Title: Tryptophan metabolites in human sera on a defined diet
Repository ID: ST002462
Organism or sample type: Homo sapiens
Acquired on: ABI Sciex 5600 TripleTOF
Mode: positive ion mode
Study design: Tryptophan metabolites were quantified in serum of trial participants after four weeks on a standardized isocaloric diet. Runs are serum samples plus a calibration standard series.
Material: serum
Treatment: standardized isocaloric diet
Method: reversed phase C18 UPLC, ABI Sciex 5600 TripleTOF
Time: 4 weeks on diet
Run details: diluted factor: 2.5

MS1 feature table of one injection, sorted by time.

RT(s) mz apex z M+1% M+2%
856 461.670 2.3e2 - - -
856 391.398 2.2e2 - - -
856 282.281 2.0e2 - - -
856 441.343 1.7e2 - - -
856 459.688 1.7e2 - - -
856 179.160 1.3e2 - - -
856 483.387 1.1e2 - - -
856 421.334 1.0e2 - - -
858 351.274 4.0e2 - - -
858 411.816 3.1e2 2 54 -
858 446.661 2.6e2 - - -
858 399.823 2.6e2 2 63 -
858 413.826 1.9e2 - - -
858 491.027 1.6e2 - - -
858 221.174 1.6e2 - - -
858 181.176 1.5e2 - - -
858 227.223 1.3e2 - - -
858 183.155 1.2e2 - - -
858 317.247 9.1e1 - - -
858 69.998 7.9e1 - - -
858 53.847 6.9e1 - - -
860 497.877 6.7e2 - - -
860 444.382 5.2e2 - - -
860 91.061 4.8e2 - - -
860 477.371 4.2e2 - - -
860 303.264 3.7e2 - - -
860 304.258 3.6e2 - - -
860 194.134 3.6e2 - - -
860 455.388 3.1e2 - - -
860 200.184 2.7e2 - - -
860 184.188 2.6e2 - - -
860 383.337 2.0e2 - - -
860 423.311 1.8e2 - - -
860 226.204 1.8e2 - - -
860 423.816 1.7e2 - - -
860 373.346 1.5e2 - - -
860 329.305 7.7e1 - - -
863 182.172 3.2e2 - - -
863 475.394 3.1e2 - - -
863 483.906 2.7e2 - - -
863 292.303 1.8e2 - - -
863 411.308 1.7e2 - - -
863 343.286 1.5e2 - - -
863 153.105 9.9e1 - - -
863 293.276 9.5e1 - - -
863 338.266 8.9e1 - - -
863 358.343 8.5e1 - - -
865 283.431 4.9e2 - - -
865 371.230 4.9e2 - - -
865 353.217 4.4e2 - - -
865 487.354 3.5e2 - - -
865 292.262 2.0e2 - - -
865 203.185 2.0e2 - - -
865 273.251 1.9e2 - - -
865 403.819 1.7e2 - - -
865 269.277 1.1e2 - - -
865 455.354 1.0e2 - - -
865 217.214 1.0e2 - - -
865 178.177 5.7e1 - - -
867 67.033 6.0e2 - - -
867 155.121 5.1e2 - - -
867 55.044 3.7e2 - - -
867 170.170 2.1e2 - - -
867 188.146 1.6e2 - - -
867 104.115 1.4e2 - - -
867 54.036 1.2e2 - - -
867 142.135 9.9e1 - - -
867 179.196 9.1e1 - - -
869 499.385 6.8e2 - - -
869 472.883 4.3e2 - - -
869 285.236 2.6e2 - - -
869 394.273 1.8e2 - - -
869 403.318 1.6e2 - - -
869 494.049 1.6e2 - - -
869 461.891 1.5e2 2 82 -
869 477.375 1.3e2 - - -
869 369.228 7.2e1 - - -
872 310.339 4.1e2 - - -
872 279.189 4.1e2 - - -
872 389.311 4.0e2 - - -
872 464.872 2.6e2 - - -
872 273.286 2.2e2 - - -
872 235.229 1.7e2 - - -
872 309.238 1.1e2 - - -
872 341.132 1.1e2 - - -
872 189.182 1.0e2 - - -
872 280.189 1.0e2 - - -
874 371.205 2.4e2 - - -
874 338.305 2.2e2 - - -
874 441.347 1.9e2 - - -
874 301.285 1.5e2 - - -
874 395.372 1.3e2 - - -
876 414.317 5.2e2 1 28 -
876 395.265 3.9e2 - - -
876 124.097 3.9e2 - - -
876 442.354 3.8e2 2 37 -
876 297.274 3.1e2 - - -
876 450.866 3.1e2 - - -
876 255.258 2.7e2 - - -
876 249.208 2.5e2 - - -
876 367.287 2.4e2 - - -
876 369.237 2.1e2 - - -
876 307.256 1.6e2 - - -
876 480.688 1.6e2 3 72 -
876 300.176 1.4e2 - - -
876 466.010 1.3e2 - - -
876 175.165 1.2e2 - - -
876 301.242 1.1e2 - - -
876 315.212 8.1e1 - - -
876 215.148 6.5e1 - - -
876 74.065 4.5e1 - - -
881 250.204 2.8e2 - - -
881 239.261 2.3e2 - - -
881 397.261 2.0e2 - - -
881 428.851 1.9e2 - - -
881 420.338 1.9e2 - - -
881 124.975 1.5e2 - - -
881 311.289 1.0e2 - - -
881 181.176 9.7e1 - - -
881 90.514 6.4e1 - - -
883 467.353 4.9e2 - - -
883 490.343 3.2e2 - - -
883 149.146 2.8e2 - - -
883 307.296 2.6e2 - - -
883 448.400 1.5e2 - - -
883 447.434 1.2e2 - - -
883 351.337 8.8e1 - - -
886 359.332 3.7e2 - - -
886 135.128 3.2e2 - - -
886 371.360 2.3e2 - - -
886 348.291 2.0e2 - - -
886 313.178 1.9e2 - - -
886 383.358 1.7e2 - - -
886 170.171 1.3e2 - - -
886 367.338 9.5e1 - - -
886 92.044 7.2e1 - - -
886 51.013 6.5e1 - - -
888 460.379 1.9e2 - - -
888 393.342 1.8e2 - - -
888 449.412 1.6e2 - - -
888 311.213 1.4e2 - - -
888 390.310 1.1e2 - - -
890 409.315 2.5e2 2 57 -
890 493.896 1.8e2 - - -
890 482.902 1.4e2 - - -
890 436.655 1.3e2 - - -
890 243.237 1.3e2 - - -
890 490.915 1.2e2 2 79 -
890 123.109 1.0e2 - - -
890 203.195 7.7e1 - - -
890 100.964 7.3e1 - - -
892 495.422 2.8e2 - - -
892 365.307 2.2e2 - - -
892 497.405 2.2e2 - - -
892 422.810 2.0e2 - - -
892 323.295 1.7e2 - - -
892 277.244 1.7e2 - - -
892 151.126 8.7e1 - - -
895 95.092 4.7e2 - - -
895 385.302 2.5e2 - - -
895 133.112 2.4e2 - - -
895 192.155 1.7e2 - - -
895 251.227 1.7e2 - - -
895 402.818 1.6e2 - - -
895 371.355 1.6e2 - - -
895 137.144 1.4e2 - - -
895 97.072 1.3e2 - - -
895 349.222 1.2e2 - - -
895 408.292 1.0e2 - - -
895 313.174 9.9e1 - - -
895 498.718 9.7e1 - - -
895 449.420 6.1e1 - - -
897 473.199 4.4e2 - - -
897 305.280 1.3e2 - - -
897 220.203 7.7e1 - - -
899 240.257 6.1e2 - - -
899 163.126 5.9e2 - - -
899 278.276 5.8e2 - - -
899 166.134 5.5e2 - - -
899 93.077 5.3e2 - - -
899 91.061 4.3e2 - - -
899 135.129 4.0e2 - - -
899 81.075 3.9e2 - - -
899 238.165 3.8e2 - - -
899 111.090 3.6e2 - - -
899 368.259 3.6e2 - - -
899 123.127 2.7e2 - - -
899 451.354 2.5e2 - - -
899 147.130 2.5e2 - - -
899 359.337 1.8e2 - - -
899 85.071 1.6e2 - - -
899 118.096 1.1e2 - - -
899 123.092 5.9e1 - - -
902 294.274 4.5e2 - - -
904 485.364 2.8e2 - - -
904 402.337 2.6e2 - - -
904 463.391 2.4e2 - - -
904 411.815 2.3e2 - - -
904 479.891 2.2e2 2 92 -
904 470.684 1.7e2 - - -
904 479.387 1.7e2 - - -
904 405.379 1.4e2 - - -
904 425.328 1.2e2 - - -
904 361.313 9.5e1 - - -
904 483.710 9.3e1 - - -
904 311.179 6.9e1 - - -
904 308.329 4.8e1 - - -
906 208.151 5.5e2 - - -
906 341.340 3.0e2 - - -
906 452.363 2.7e2 1 45 19
906 496.393 1.6e2 - - -
906 185.134 1.5e2 - - -
906 420.367 1.1e2 - - -
906 471.880 1.1e2 - - -
906 433.340 1.1e2 - - -
906 300.262 1.0e2 - - -
906 340.391 9.5e1 - - -
906 430.424 9.0e1 - - -
906 355.149 6.9e1 - - -
909 460.355 3.1e2 2 64 -
909 491.357 1.9e2 - - -
909 449.364 1.3e2 - - -
909 355.327 1.0e2 - - -
909 136.073 8.9e1 - - -
909 499.397 8.7e1 - - -
909 156.152 8.5e1 - - -
909 199.114 6.3e1 - - -
911 323.254 2.8e2 - - -
911 461.377 1.5e2 - - -
911 173.170 1.2e2 - - -
911 403.823 1.2e2 - - -
911 457.875 1.2e2 - - -
911 323.291 1.1e2 - - -
911 331.256 9.4e1 - - -
911 298.305 7.0e1 - - -
913 328.227 6.6e2 - - -
913 295.259 2.6e2 - - -
913 261.249 2.5e2 - - -
913 51.013 7.6e1 - - -
913 56.015 4.9e1 - - -
915 375.364 6.1e2 - - -
915 284.290 4.5e2 - - -
915 219.233 4.5e2 - - -
915 368.261 3.6e2 - - -
915 383.325 3.0e2 - - -
915 253.477 2.1e2 - - -
915 361.207 2.0e2 - - -
915 150.103 1.5e2 - - -
915 236.193 1.4e2 - - -
915 257.203 1.4e2 - - -
915 212.223 8.5e1 - - -
915 282.308 8.2e1 - - -
915 439.391 7.0e1 - - -
915 498.391 5.8e1 - - -
915 342.818 4.8e1 - - -
918 333.317 6.3e2 - - -
918 309.365 6.3e2 - - -
918 321.275 3.9e2 - - -
918 209.212 3.8e2 - - -
918 275.303 3.7e2 - - -
918 227.224 2.7e2 - - -
918 150.141 1.6e2 - - -
918 174.650 1.5e2 - - -
918 229.166 1.0e2 - - -
918 188.071 6.4e1 - - -
920 332.329 6.2e2 - - -
920 409.303 5.8e2 - - -
920 448.399 2.2e2 - - -
920 438.340 2.0e2 1 37 -
920 229.170 1.1e2 - - -
920 313.181 9.3e1 - - -
922 473.415 5.5e2 - - -
922 315.290 3.7e2 2 54 -
922 491.429 3.3e2 - - -
922 117.080 2.2e2 - - -
922 249.211 2.1e2 - - -
922 337.199 1.4e2 - - -
922 419.796 1.2e2 - - -
922 240.257 9.2e1 - - -
922 250.208 9.2e1 - - -
922 435.859 7.3e1 - - -
922 342.319 7.3e1 - - -
922 420.795 7.1e1 - - -
922 235.193 6.9e1 - - -
922 477.413 5.9e1 - - -
925 331.299 5.1e2 - - -
925 411.311 4.8e2 - - -
925 367.327 3.7e2 - - -
925 223.191 2.2e2 - - -
925 180.116 2.0e2 - - -
925 263.267 1.6e2 - - -
925 250.204 1.0e2 - - -
925 128.118 8.2e1 - - -
925 403.819 6.4e1 - - -
925 416.325 5.6e1 - - -
925 427.291 4.0e1 - - -
927 242.272 5.8e2 - - -
927 111.126 1.3e2 - - -
927 221.177 9.6e1 - - -
929 237.246 3.3e2 - - -
929 443.383 1.1e2 - - -
929 468.357 9.6e1 - - -
932 276.260 9.8e1 - - -
932 433.380 7.0e1 - - -
932 406.884 6.2e1 - - -
932 413.829 5.6e1 - - -
934 435.321 2.3e2 - - -
934 379.324 1.4e2 - - -
934 340.393 1.3e2 - - -
934 167.051 1.1e2 - - -
934 395.321 9.5e1 - - -
936 399.317 6.9e2 - - -
936 385.335 3.5e2 - - -
936 489.411 2.5e2 1 40 -
936 407.390 1.8e2 - - -
936 364.349 1.2e2 - - -
936 283.205 1.2e2 - - -
936 130.061 1.2e2 - - -
936 220.203 9.2e1 - - -
936 164.159 6.9e1 - - -
936 84.966 4.4e1 - - -
936 367.346 3.8e1 - - -
938 213.206 5.4e2 - - -
938 380.251 4.1e2 1 24 44
938 327.260 2.5e2 - - -
938 223.228 1.3e2 - - -
938 424.406 1.2e2 - - -
938 395.254 1.2e2 - - -
938 447.434 1.2e2 - - -
938 464.397 1.0e2 - - -
938 412.311 7.5e1 - - -
938 403.137 6.7e1 - - -
941 199.188 6.2e2 - - -
941 185.171 5.2e2 1 14 -
941 227.223 5.0e2 - - -
941 171.154 4.1e2 - - -
941 427.354 3.6e2 1 39 -
941 305.276 3.3e2 - - -
941 157.136 3.0e2 - - -
941 181.176 2.7e2 - - -
941 241.240 2.5e2 - - -
941 167.158 2.5e2 - - -
941 331.297 2.5e2 - - -
941 143.119 2.3e2 - - -
941 195.192 2.2e2 - - -
941 177.180 2.0e2 - - -
941 191.198 1.7e2 - - -
941 139.124 1.6e2 - - -
941 129.101 1.5e2 - - -
941 113.142 1.5e2 - - -
941 214.207 1.4e2 - - -
941 199.224 1.2e2 - - -
941 155.193 1.1e2 - - -
941 127.159 9.4e1 - - -
941 340.221 9.1e1 - - -
941 85.107 9.0e1 - - -
941 403.318 8.5e1 - - -
941 97.072 7.1e1 - - -
941 293.238 7.0e1 - - -
941 187.078 6.8e1 - - -
941 351.281 6.7e1 - - -
941 99.124 6.2e1 - - -
941 223.264 5.8e1 - - -
941 111.089 5.6e1 - - -
941 92.044 5.5e1 - - -
943 339.219 2.3e2 - - -
943 463.393 1.9e2 - - -
943 389.308 1.5e2 - - -
943 425.326 1.1e2 - - -
943 115.084 8.6e1 - - -
943 433.416 8.5e1 - - -
943 486.898 7.0e1 - - -
943 371.142 6.6e1 - - -
943 367.251 6.6e1 - - -
943 185.207 6.1e1 - - -
943 483.416 5.0e1 - - -
943 383.246 5.0e1 - - -
945 367.372 2.1e2 - - -
945 223.191 2.0e2 - - -
945 350.238 8.6e1 - - -
945 279.122 7.6e1 - - -
945 237.172 4.2e1 - - -
948 491.426 6.4e2 1 31 -
948 393.129 4.1e2 - - -
948 376.360 3.5e2 - - -
948 466.227 2.0e2 - - -
948 163.163 2.0e2 - - -
948 447.439 1.5e2 - - -
948 469.380 1.5e2 - - -
948 361.308 1.2e2 - - -
948 371.204 9.1e1 - - -
950 350.330 1.6e2 - - -
950 307.294 9.3e1 - - -
950 237.243 8.8e1 - - -
950 287.314 4.4e1 - - -
952 467.354 3.2e2 - - -
952 341.304 2.8e2 - - -
952 297.272 2.6e2 - - -
952 409.339 2.2e2 - - -
952 395.376 1.8e2 - - -
